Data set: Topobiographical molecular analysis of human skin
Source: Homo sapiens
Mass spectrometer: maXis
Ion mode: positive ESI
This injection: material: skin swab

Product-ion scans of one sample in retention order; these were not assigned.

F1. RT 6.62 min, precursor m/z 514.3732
505.505:1.00
506.004:0.87
512.053:0.84
507.983:0.30
495.036:0.29
176.986:0.21
506.506:0.20
414.462:0.19
483.502:0.15
132.991:0.13

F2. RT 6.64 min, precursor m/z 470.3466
461.508:1.00
468.057:0.51
462.008:0.48
451.041:0.30
463.987:0.25
132.991:0.20
370.974:0.16
464.486:0.15
361.969:0.13
463.009:0.13

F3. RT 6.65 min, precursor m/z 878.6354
861.004:1.00
862.005:0.60
132.988:0.39
176.986:0.32
264.973:0.24
117.005:0.23
352.964:0.22
678.922:0.21
687.887:0.21
863.016:0.19

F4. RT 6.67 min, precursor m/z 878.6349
860.998:1.00
862.016:0.72
352.966:0.40
117.005:0.35
132.992:0.33
113.048:0.33
444.938:0.33
265.006:0.32
863.019:0.31
107.012:0.27

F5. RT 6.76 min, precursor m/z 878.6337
861.308:1.00
133.040:0.58
865.195:0.42
177.047:0.36
862.316:0.35
121.063:0.32
309.078:0.30
563.227:0.29
273.043:0.27
652.733:0.27

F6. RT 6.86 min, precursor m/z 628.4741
413.375:1.00
414.379:0.41
431.387:0.30
395.365:0.19
396.369:0.13
149.060:0.12
432.388:0.11
201.164:0.10
147.113:0.09
338.106:0.09

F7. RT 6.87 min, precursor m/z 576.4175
576.416:1.00
337.102:0.24
413.373:0.24
414.380:0.11
261.109:0.09
365.133:0.09
396.372:0.08
338.105:0.07
395.360:0.05
573.374:0.05

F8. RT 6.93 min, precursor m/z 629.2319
629.234:1.00
105.033:0.05
164.076:0.04
227.128:0.04
163.077:0.04
325.198:0.04
337.102:0.03
547.793:0.03
261.110:0.03
121.066:0.03

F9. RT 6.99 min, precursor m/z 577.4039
397.345:1.00
575.412:0.80
365.134:0.35
398.346:0.26
577.411:0.24
261.110:0.20
337.101:0.18
262.110:0.14
415.363:0.14
338.104:0.11

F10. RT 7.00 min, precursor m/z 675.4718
365.136:1.00
337.103:0.68
675.477:0.31
366.142:0.18
163.074:0.14
133.084:0.10
343.152:0.08
338.101:0.07
672.527:0.07
148.124:0.05

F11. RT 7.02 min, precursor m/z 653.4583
337.103:1.00
653.460:0.76
338.107:0.25
483.365:0.12
365.131:0.08
339.110:0.08
133.083:0.07
163.076:0.06
245.225:0.06
177.109:0.05

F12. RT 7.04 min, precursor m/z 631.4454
629.234:1.00
261.108:0.30
631.448:0.23
409.126:0.22
507.199:0.09
508.201:0.09
410.130:0.07
133.084:0.05
287.086:0.05
262.111:0.04

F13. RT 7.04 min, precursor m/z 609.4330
609.436:1.00
395.365:0.65
163.075:0.35
396.371:0.22
221.117:0.10
105.033:0.10
267.153:0.09
133.087:0.09
601.427:0.08
164.076:0.08

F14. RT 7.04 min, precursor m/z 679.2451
365.134:1.00
337.103:0.59
366.136:0.29
338.105:0.11
677.433:0.10
663.437:0.06
227.122:0.06
367.139:0.05
395.364:0.05
677.383:0.04

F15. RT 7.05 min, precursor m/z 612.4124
395.365:1.00
609.436:0.48
609.939:0.39
612.414:0.28
610.437:0.26
396.370:0.25
337.099:0.24
601.428:0.10
365.134:0.09
159.115:0.09

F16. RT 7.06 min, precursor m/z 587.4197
587.424:1.00
578.904:0.10
133.084:0.10
579.410:0.08
579.914:0.06
333.185:0.05
177.111:0.05
582.897:0.05
125.091:0.04
134.109:0.04

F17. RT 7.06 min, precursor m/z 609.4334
395.366:1.00
609.437:0.89
163.073:0.42
396.370:0.35
365.135:0.21
221.114:0.20
411.358:0.19
133.091:0.18
164.084:0.18
145.099:0.17

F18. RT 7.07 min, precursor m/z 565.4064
565.410:1.00
556.896:0.27
557.398:0.14
133.086:0.12
557.899:0.09
177.113:0.03
415.269:0.03
559.372:0.03
325.197:0.03
563.400:0.03

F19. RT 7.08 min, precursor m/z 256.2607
256.262:1.00
163.074:0.26
105.033:0.14
164.090:0.05
149.043:0.05
145.015:0.05
120.055:0.04
119.084:0.04
139.114:0.04
237.223:0.04

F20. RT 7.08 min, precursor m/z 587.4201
587.423:1.00
579.413:0.24
365.133:0.17
133.086:0.15
578.902:0.12
307.261:0.12
585.460:0.11
388.846:0.09
579.915:0.09
536.408:0.08

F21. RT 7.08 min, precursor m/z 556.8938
556.900:1.00
458.783:0.17
461.757:0.15
554.377:0.14
133.084:0.14
157.075:0.14
549.382:0.12
177.111:0.12
371.776:0.11
548.384:0.10

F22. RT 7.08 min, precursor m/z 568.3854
565.410:1.00
565.913:0.83
566.412:0.73
568.387:0.47
556.896:0.32
557.399:0.23
133.086:0.15
557.899:0.14
559.375:0.12
559.875:0.09

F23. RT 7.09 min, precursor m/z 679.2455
365.134:1.00
337.104:0.42
366.138:0.25
338.107:0.11
677.461:0.09
435.332:0.06
110.094:0.04
399.220:0.03
339.113:0.03
505.337:0.03

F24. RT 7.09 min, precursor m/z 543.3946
543.398:1.00
534.882:0.38
535.386:0.21
133.086:0.08
535.884:0.07
537.355:0.07
537.870:0.05
102.068:0.04
337.104:0.04
124.083:0.03

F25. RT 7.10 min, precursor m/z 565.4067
565.409:1.00
556.891:0.38
133.085:0.22
251.126:0.18
557.405:0.16
337.103:0.15
535.376:0.15
534.877:0.15
365.138:0.14
261.104:0.12

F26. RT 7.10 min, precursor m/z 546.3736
543.898:1.00
543.393:0.66
544.401:0.52
534.884:0.37
546.374:0.36
535.387:0.25
535.885:0.13
537.359:0.10
538.362:0.10
337.106:0.10

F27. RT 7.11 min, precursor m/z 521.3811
521.384:1.00
512.870:0.53
513.373:0.23
133.086:0.16
515.352:0.13
513.877:0.11
515.850:0.10
514.378:0.07
415.256:0.03
117.090:0.03

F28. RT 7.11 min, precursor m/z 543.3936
543.397:1.00
534.884:0.48
535.393:0.20
267.156:0.17
227.125:0.15
337.105:0.13
523.361:0.13
347.299:0.11
515.371:0.11
133.086:0.10

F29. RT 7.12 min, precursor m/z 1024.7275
1024.736:1.00
1007.700:0.10
883.747:0.09
159.038:0.08
1022.628:0.08
1001.063:0.08
313.326:0.08
133.084:0.07
157.095:0.07
127.074:0.07

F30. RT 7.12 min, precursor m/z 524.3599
521.384:1.00
521.884:0.77
524.363:0.60
512.868:0.49
513.373:0.44
133.086:0.28
522.387:0.28
515.351:0.22
365.138:0.16
513.870:0.16

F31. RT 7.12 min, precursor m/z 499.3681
499.370:1.00
490.857:0.97
491.359:0.74
491.857:0.29
493.333:0.20
261.107:0.18
133.084:0.15
493.831:0.11
482.843:0.09
102.068:0.08

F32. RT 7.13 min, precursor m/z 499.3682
499.371:1.00
490.857:0.74
491.358:0.35
491.860:0.13
493.335:0.13
493.834:0.11
261.107:0.09
392.744:0.08
492.360:0.08
133.085:0.08

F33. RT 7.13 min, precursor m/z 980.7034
980.703:1.00
963.671:0.05
133.084:0.03
285.278:0.03
107.088:0.02
919.637:0.02
95.087:0.02
223.141:0.02
135.087:0.02
167.082:0.02

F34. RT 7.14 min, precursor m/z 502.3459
499.371:1.00
490.857:0.84
491.359:0.74
499.872:0.70
502.347:0.38
491.857:0.30
500.377:0.29
493.836:0.25
493.334:0.25
133.085:0.23

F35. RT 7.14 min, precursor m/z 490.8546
490.857:1.00
384.239:0.32
177.111:0.16
482.838:0.15
471.374:0.14
455.349:0.14
133.083:0.13
285.274:0.11
384.705:0.11
370.726:0.10

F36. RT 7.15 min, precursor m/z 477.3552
468.843:1.00
477.358:0.69
469.346:0.51
471.319:0.29
469.846:0.24
471.826:0.16
133.085:0.14
177.111:0.11
470.352:0.09
102.065:0.08

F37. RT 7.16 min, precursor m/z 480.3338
468.844:1.00
477.357:0.92
469.348:0.67
469.850:0.64
480.335:0.52
471.319:0.50
471.823:0.36
477.859:0.33
133.085:0.27
478.362:0.21

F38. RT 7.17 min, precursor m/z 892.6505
892.654:1.00
875.629:0.08
133.085:0.04
177.112:0.02
877.643:0.02
219.127:0.02
876.633:0.02
285.271:0.02
221.137:0.02
329.310:0.01

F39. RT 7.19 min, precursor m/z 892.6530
892.657:1.00
875.640:0.07
729.932:0.06
876.639:0.05
239.172:0.05
141.068:0.05
146.094:0.04
355.291:0.04
617.333:0.04
145.015:0.04

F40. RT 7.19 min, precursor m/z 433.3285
424.817:1.00
425.316:0.75
427.296:0.56
433.330:0.41
416.303:0.26
425.819:0.25
427.800:0.19
285.278:0.17
318.191:0.15
426.321:0.15

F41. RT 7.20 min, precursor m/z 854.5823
854.587:1.00
850.631:0.32
851.638:0.18
852.502:0.09
169.106:0.08
597.375:0.08
159.120:0.07
393.263:0.07
109.068:0.07
117.085:0.07

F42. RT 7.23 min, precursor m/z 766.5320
766.536:1.00
762.585:0.30
763.587:0.15
764.589:0.07
133.085:0.06
449.323:0.05
227.124:0.05
439.342:0.05
746.552:0.04
147.083:0.04

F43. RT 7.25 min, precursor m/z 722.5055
722.511:1.00
718.558:0.20
719.557:0.11
381.101:0.08
701.524:0.07
702.529:0.05
558.424:0.04
719.418:0.04
157.103:0.04
162.120:0.03

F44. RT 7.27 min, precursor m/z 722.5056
722.507:1.00
719.459:0.31
718.554:0.31
261.105:0.25
407.306:0.25
719.546:0.24
313.281:0.21
720.442:0.21
171.063:0.20
330.255:0.20

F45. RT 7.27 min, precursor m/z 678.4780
678.480:1.00
365.135:0.98
337.104:0.50
675.534:0.24
366.137:0.22
338.108:0.11
674.525:0.07
658.520:0.07
183.137:0.06
676.531:0.06

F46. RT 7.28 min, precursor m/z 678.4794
365.135:1.00
678.483:0.57
337.103:0.53
366.137:0.28
338.107:0.18
675.530:0.09
339.108:0.05
163.072:0.05
367.145:0.04
674.536:0.03

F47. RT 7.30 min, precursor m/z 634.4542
634.457:1.00
431.385:0.14
414.373:0.09
337.098:0.09
630.512:0.09
631.513:0.09
126.098:0.07
593.435:0.07
613.483:0.07
109.096:0.07

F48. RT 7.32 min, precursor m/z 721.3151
721.318:1.00
105.032:0.26
365.139:0.16
719.458:0.15
177.091:0.13
165.098:0.10
379.196:0.09
219.132:0.09
519.255:0.09
184.073:0.09

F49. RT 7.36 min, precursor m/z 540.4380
523.420:1.00
540.445:0.91
524.424:0.43
327.200:0.21
329.307:0.21
479.391:0.15
133.085:0.14
261.109:0.12
185.117:0.10
285.263:0.10

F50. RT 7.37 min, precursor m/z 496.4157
479.392:1.00
496.415:0.32
480.396:0.23
177.111:0.22
283.175:0.18
285.277:0.18
133.085:0.13
221.137:0.09
284.179:0.08
329.299:0.07

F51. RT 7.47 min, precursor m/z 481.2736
481.277:1.00
163.080:0.12
282.264:0.11
398.344:0.10
217.083:0.10
156.103:0.10
425.374:0.09
141.108:0.09
219.051:0.09
245.233:0.09

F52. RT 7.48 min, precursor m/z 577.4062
577.410:1.00
309.278:0.76
337.102:0.62
261.108:0.33
365.135:0.31
568.895:0.29
310.282:0.26
569.405:0.18
313.271:0.15
338.105:0.14

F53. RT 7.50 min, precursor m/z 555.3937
555.394:1.00
309.277:0.71
547.388:0.28
546.883:0.27
310.280:0.16
133.088:0.12
537.407:0.11
550.431:0.09
521.412:0.08
393.205:0.08

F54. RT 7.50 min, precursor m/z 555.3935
555.396:1.00
309.277:0.41
547.379:0.20
546.880:0.18
310.284:0.14
553.367:0.07
547.887:0.06
211.130:0.06
256.225:0.05
239.166:0.05

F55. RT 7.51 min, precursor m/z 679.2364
365.135:1.00
337.104:0.62
366.137:0.40
338.107:0.12
339.110:0.10
367.146:0.08
677.426:0.08
361.257:0.05
625.486:0.05
119.086:0.05

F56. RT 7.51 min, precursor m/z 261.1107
261.109:1.00
227.169:0.08
229.142:0.08
225.145:0.07
207.130:0.07
115.963:0.06
259.091:0.06
172.006:0.06
179.142:0.06

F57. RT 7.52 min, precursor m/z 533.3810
533.385:1.00
309.277:0.78
524.873:0.44
525.369:0.22
527.350:0.21
310.281:0.17
531.367:0.16
526.372:0.11
531.323:0.09
95.085:0.07

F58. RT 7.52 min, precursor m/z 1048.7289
1048.732:1.00
309.278:0.63
310.278:0.27
1031.695:0.08
256.123:0.07
1045.691:0.07
838.189:0.07
469.255:0.06
129.070:0.06
206.163:0.06

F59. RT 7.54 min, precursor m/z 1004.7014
1004.706:1.00
309.277:0.86
310.281:0.11
987.703:0.08
441.354:0.06
753.626:0.04
828.708:0.04
736.726:0.04
1002.478:0.04
109.101:0.04

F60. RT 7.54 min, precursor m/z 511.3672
309.275:1.00
511.367:0.93
503.358:0.44
502.855:0.38
505.337:0.33
310.277:0.29
505.835:0.15
504.350:0.14
193.122:0.12
509.346:0.12

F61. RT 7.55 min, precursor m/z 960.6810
960.682:1.00
309.277:0.63
310.279:0.21
109.099:0.06
957.637:0.05
273.254:0.05
943.668:0.05
149.133:0.04
200.046:0.04
292.271:0.04

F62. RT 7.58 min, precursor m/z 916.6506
916.658:1.00
309.278:0.47
310.279:0.12
899.626:0.05
133.083:0.03
311.284:0.03
441.359:0.02
900.632:0.02
125.099:0.02
147.116:0.02

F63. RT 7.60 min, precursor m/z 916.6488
916.661:1.00
309.277:0.74
310.281:0.33
899.613:0.15
789.979:0.10
321.936:0.08
420.350:0.08
138.091:0.07
438.356:0.07
545.950:0.07

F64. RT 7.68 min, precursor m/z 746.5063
746.512:1.00
744.539:0.30
365.138:0.29
309.274:0.27
463.243:0.24
310.277:0.22
744.576:0.21
311.281:0.20
483.379:0.20
312.286:0.18

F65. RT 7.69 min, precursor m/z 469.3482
469.351:1.00
175.096:0.09
453.326:0.09
213.108:0.09
157.086:0.07
239.235:0.07
125.129:0.06
451.365:0.05
437.361:0.04
423.322:0.04

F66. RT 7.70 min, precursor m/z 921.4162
921.425:1.00
177.092:0.22
789.986:0.21
545.959:0.18
599.278:0.17
105.033:0.17
453.948:0.15
345.125:0.14
509.344:0.13
545.245:0.13

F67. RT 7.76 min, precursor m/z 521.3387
313.330:1.00
483.455:0.69
245.182:0.61
314.333:0.61
227.171:0.61
484.462:0.46
228.171:0.26
246.184:0.22
519.456:0.22
211.126:0.18

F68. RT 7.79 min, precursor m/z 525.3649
523.358:1.00
525.368:0.31
522.340:0.17
283.172:0.12
479.388:0.12
365.127:0.10
507.375:0.09
204.977:0.08
223.156:0.08
398.225:0.08

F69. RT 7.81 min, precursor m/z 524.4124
521.347:1.00
522.353:0.83
524.409:0.78
285.272:0.41
507.421:0.38
365.149:0.34
239.938:0.29
169.121:0.27
177.109:0.27
479.379:0.27

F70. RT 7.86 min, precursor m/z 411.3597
411.359:1.00
107.083:0.11
394.328:0.11
393.339:0.10
131.085:0.09
252.045:0.09
396.359:0.09
137.128:0.08
171.073:0.08
193.130:0.08

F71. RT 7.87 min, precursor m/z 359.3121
163.075:1.00
105.033:0.27
164.079:0.14
106.037:0.10
221.113:0.03
357.288:0.03
176.023:0.03
162.924:0.02
268.269:0.02
179.051:0.02

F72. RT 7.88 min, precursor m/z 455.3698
455.368:1.00
313.264:0.13
199.131:0.11
437.361:0.08
239.232:0.08
314.266:0.07
413.370:0.07
126.111:0.06
141.110:0.06
111.114:0.06

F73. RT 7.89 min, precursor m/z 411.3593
411.357:1.00
395.367:0.13
145.103:0.11
148.118:0.10
107.046:0.09
118.070:0.09
394.357:0.09
326.008:0.08
107.085:0.07
157.101:0.07

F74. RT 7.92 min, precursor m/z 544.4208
509.381:1.00
227.125:0.67
245.138:0.33
339.287:0.29
510.381:0.28
228.130:0.17
507.367:0.12
511.376:0.11
123.086:0.08
125.095:0.07

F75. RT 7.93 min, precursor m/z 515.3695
515.372:1.00
191.179:0.33
395.328:0.23
438.344:0.20
339.295:0.19
313.279:0.19
437.339:0.18
187.147:0.15
247.171:0.15
105.073:0.14

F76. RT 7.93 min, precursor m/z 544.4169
509.381:1.00
245.137:0.80
227.126:0.64
510.385:0.28
339.287:0.24
228.132:0.17
467.345:0.17
125.094:0.13
341.296:0.12
511.390:0.11

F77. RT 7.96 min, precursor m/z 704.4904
365.135:1.00
542.441:0.20
540.456:0.18
366.136:0.15
702.513:0.09
541.470:0.08
163.076:0.08
669.486:0.07
702.444:0.06
259.132:0.06

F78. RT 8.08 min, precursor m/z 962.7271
962.734:1.00
505.342:0.21
959.631:0.15
365.132:0.13
960.663:0.13
173.149:0.12
129.062:0.11
309.277:0.11
655.492:0.11
368.276:0.11

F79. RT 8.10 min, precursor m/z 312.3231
312.325:1.00
149.059:0.10
105.034:0.05
228.919:0.04
203.117:0.04
293.217:0.03
185.160:0.03
239.233:0.03
104.993:0.03
178.084:0.03

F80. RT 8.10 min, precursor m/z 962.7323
962.731:1.00
173.151:0.25
505.346:0.19
437.344:0.13
479.391:0.12
121.064:0.12
139.107:0.11
195.108:0.11
883.652:0.11
109.095:0.11

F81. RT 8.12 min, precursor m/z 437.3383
437.339:1.00
173.134:0.08
192.090:0.08
130.083:0.07
401.332:0.07
133.098:0.07
145.104:0.07
281.196:0.07
421.344:0.07
131.081:0.07

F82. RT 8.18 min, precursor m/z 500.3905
465.357:1.00
466.358:0.39
209.114:0.20
210.121:0.17
149.053:0.12
261.106:0.11
480.367:0.11
309.280:0.09
313.277:0.09
163.108:0.09

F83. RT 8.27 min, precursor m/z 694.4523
694.457:1.00
125.094:0.32
509.380:0.32
679.473:0.28
413.205:0.25
510.375:0.22
692.464:0.19
661.478:0.18
361.231:0.17
656.478:0.16

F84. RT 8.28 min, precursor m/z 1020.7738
1020.779:1.00
341.146:0.12
173.155:0.11
231.202:0.11
1016.705:0.11
281.046:0.10
819.656:0.10
1018.654:0.10
533.372:0.09
703.506:0.09

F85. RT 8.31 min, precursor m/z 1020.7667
1020.776:1.00
115.109:0.13
1017.711:0.08
1006.726:0.08
169.100:0.08
173.151:0.08
1003.729:0.07
291.117:0.07
331.217:0.07
117.090:0.07

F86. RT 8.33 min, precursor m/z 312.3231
312.323:1.00
149.056:0.21
234.165:0.11
105.032:0.11
177.160:0.10
272.260:0.10
273.220:0.09
270.266:0.09
310.139:0.09
212.164:0.08

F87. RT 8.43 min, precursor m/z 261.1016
189.006:1.00
207.131:0.95
167.077:0.91
227.161:0.91
191.141:0.86
259.174:0.86

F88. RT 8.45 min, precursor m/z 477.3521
477.354:1.00
179.142:0.06
212.175:0.06
337.099:0.06
105.069:0.05
425.365:0.05
339.111:0.05
254.113:0.05
377.328:0.05
462.374:0.05

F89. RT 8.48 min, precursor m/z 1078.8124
1078.812:1.00
411.356:0.13
573.747:0.12
1045.175:0.10
339.078:0.10
1075.750:0.10
313.193:0.10
437.335:0.10
477.421:0.10
573.395:0.10

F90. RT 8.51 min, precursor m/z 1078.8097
1078.819:1.00
173.156:0.09
117.092:0.08
1075.709:0.08
207.118:0.07
549.372:0.05
453.536:0.05
501.272:0.05
209.117:0.05
233.177:0.05

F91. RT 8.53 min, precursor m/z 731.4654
731.475:1.00
728.588:0.33
729.587:0.22
249.107:0.18
365.131:0.14
570.472:0.12
227.130:0.12
337.102:0.12
483.365:0.11
309.216:0.10

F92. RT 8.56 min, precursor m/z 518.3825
518.388:1.00
515.354:0.53
324.309:0.25
283.243:0.23
133.094:0.22
193.116:0.19
341.315:0.19
348.326:0.18
464.382:0.18
145.103:0.17

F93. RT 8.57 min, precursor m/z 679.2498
365.134:1.00
337.103:0.52
366.139:0.32
283.262:0.17
677.467:0.14
338.117:0.12
676.598:0.12
284.262:0.11
335.178:0.10
367.136:0.09

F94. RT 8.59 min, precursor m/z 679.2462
365.134:1.00
337.104:0.41
366.139:0.16
677.465:0.15
283.259:0.12
676.609:0.12
367.132:0.09
338.109:0.08
677.623:0.07
107.086:0.06

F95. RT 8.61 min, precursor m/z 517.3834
517.384:1.00
515.334:0.39
177.092:0.23
481.383:0.12
151.111:0.11
109.105:0.10
406.741:0.10
124.122:0.10
133.029:0.09
487.355:0.09

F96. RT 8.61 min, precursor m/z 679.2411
365.134:1.00
337.102:0.32
283.259:0.17
366.138:0.16
338.111:0.16
677.486:0.14
676.610:0.12
425.259:0.10
677.617:0.08
284.270:0.08

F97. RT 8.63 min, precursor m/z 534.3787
173.156:1.00
283.173:0.93
475.347:0.89
131.078:0.86
185.125:0.86
121.099:0.79
365.138:0.79
264.269:0.75
164.079:0.71
301.213:0.71

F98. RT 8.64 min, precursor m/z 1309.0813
451.352:1.00
879.720:0.70
880.720:0.41
469.364:0.37
452.357:0.33
881.725:0.14
470.368:0.08
453.357:0.06
493.395:0.03
880.827:0.03

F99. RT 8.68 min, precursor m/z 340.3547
340.356:1.00
163.074:0.17
338.108:0.09
105.032:0.06
93.889:0.02
133.103:0.02
164.073:0.02
307.299:0.02
135.000:0.02
205.080:0.02

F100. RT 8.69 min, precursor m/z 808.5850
808.590:1.00
498.315:0.16
806.587:0.14
492.372:0.14
805.561:0.13
365.132:0.13
806.707:0.12
364.320:0.11
806.526:0.11
107.051:0.11

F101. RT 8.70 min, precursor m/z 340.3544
340.357:1.00
163.074:0.11
338.106:0.07
105.031:0.03
299.060:0.01
302.142:0.01
315.713:0.01
228.165:0.01
287.166:0.01
187.149:0.01

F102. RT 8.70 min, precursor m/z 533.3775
533.379:1.00
337.095:0.05
230.169:0.05
343.143:0.05
495.398:0.05
210.121:0.05
217.092:0.05
365.130:0.05
235.206:0.04
417.257:0.04

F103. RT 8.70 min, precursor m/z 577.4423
577.445:1.00
568.932:0.38
569.432:0.35
173.151:0.23
365.136:0.22
575.422:0.21
115.109:0.20
337.104:0.18
231.195:0.18
117.091:0.17

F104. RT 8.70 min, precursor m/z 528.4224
493.389:1.00
494.392:0.34
209.118:0.21
107.084:0.13
167.107:0.12
191.108:0.10
511.393:0.10
495.382:0.09
512.395:0.08
235.139:0.08

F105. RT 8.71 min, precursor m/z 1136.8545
1136.857:1.00
625.432:0.10
173.149:0.10
291.201:0.09
137.126:0.07
821.472:0.07
133.068:0.06
233.075:0.06
328.321:0.06
679.531:0.06

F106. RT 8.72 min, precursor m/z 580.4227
577.950:1.00
580.424:0.92
577.450:0.78
569.431:0.56
578.445:0.41
173.152:0.31
269.715:0.21
115.112:0.20
569.940:0.19
272.194:0.18

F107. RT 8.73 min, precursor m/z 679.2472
365.135:1.00
337.104:0.43
366.137:0.22
283.260:0.19
338.108:0.15
367.137:0.11
676.609:0.10
677.463:0.07
339.104:0.05
284.268:0.05

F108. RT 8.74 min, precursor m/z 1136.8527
1136.861:1.00
1134.829:0.15
521.413:0.14
293.231:0.10
970.534:0.10
123.081:0.09
370.206:0.09
174.976:0.08
209.111:0.08
233.177:0.08

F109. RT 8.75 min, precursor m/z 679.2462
365.136:1.00
337.103:0.55
366.138:0.30
283.261:0.13
338.105:0.12
677.479:0.12
367.139:0.06
243.102:0.06
677.603:0.06
676.601:0.04

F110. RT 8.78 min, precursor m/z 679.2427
365.133:1.00
337.103:0.67
366.137:0.44
283.261:0.18
367.138:0.14
338.104:0.14
676.604:0.09
284.266:0.07
677.449:0.07
677.611:0.06

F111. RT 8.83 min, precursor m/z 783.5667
783.570:1.00
780.594:0.97
781.593:0.86
781.093:0.81
768.601:0.47
365.134:0.38
750.587:0.35
337.101:0.32
115.111:0.31
260.234:0.29

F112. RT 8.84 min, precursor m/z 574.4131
337.102:1.00
574.419:0.64
365.131:0.61
317.166:0.23
227.130:0.22
571.445:0.17
366.138:0.15
261.105:0.15
539.423:0.14
201.164:0.13

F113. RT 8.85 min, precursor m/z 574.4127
574.414:1.00
317.173:0.44
337.104:0.43
365.135:0.28
261.108:0.24
571.375:0.21
227.197:0.19
165.097:0.15
536.564:0.15
249.232:0.14

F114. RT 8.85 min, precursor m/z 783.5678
781.097:1.00
780.595:0.85
783.572:0.75
781.595:0.55
365.135:0.36
337.101:0.17
768.605:0.17
750.585:0.14
471.307:0.13
175.132:0.12

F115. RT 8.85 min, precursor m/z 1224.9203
309.279:1.00
1224.930:0.45
310.281:0.38
673.457:0.15
177.168:0.12
207.170:0.10
317.178:0.10
561.421:0.10
633.441:0.10
677.449:0.09

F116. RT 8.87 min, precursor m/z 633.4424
631.449:1.00
631.487:0.72
283.265:0.67
365.145:0.62
284.272:0.61
411.368:0.56
105.073:0.49
415.331:0.44
433.346:0.44
123.943:0.43

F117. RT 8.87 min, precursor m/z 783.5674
780.595:1.00
783.572:0.96
781.098:0.75
781.600:0.37
337.105:0.36
365.135:0.34
173.153:0.19
471.343:0.17
117.090:0.14
115.110:0.13

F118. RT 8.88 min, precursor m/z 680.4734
365.137:1.00
337.103:0.51
366.140:0.42
663.455:0.29
439.199:0.26
383.141:0.20
664.453:0.14
338.102:0.13
327.078:0.13
440.209:0.11
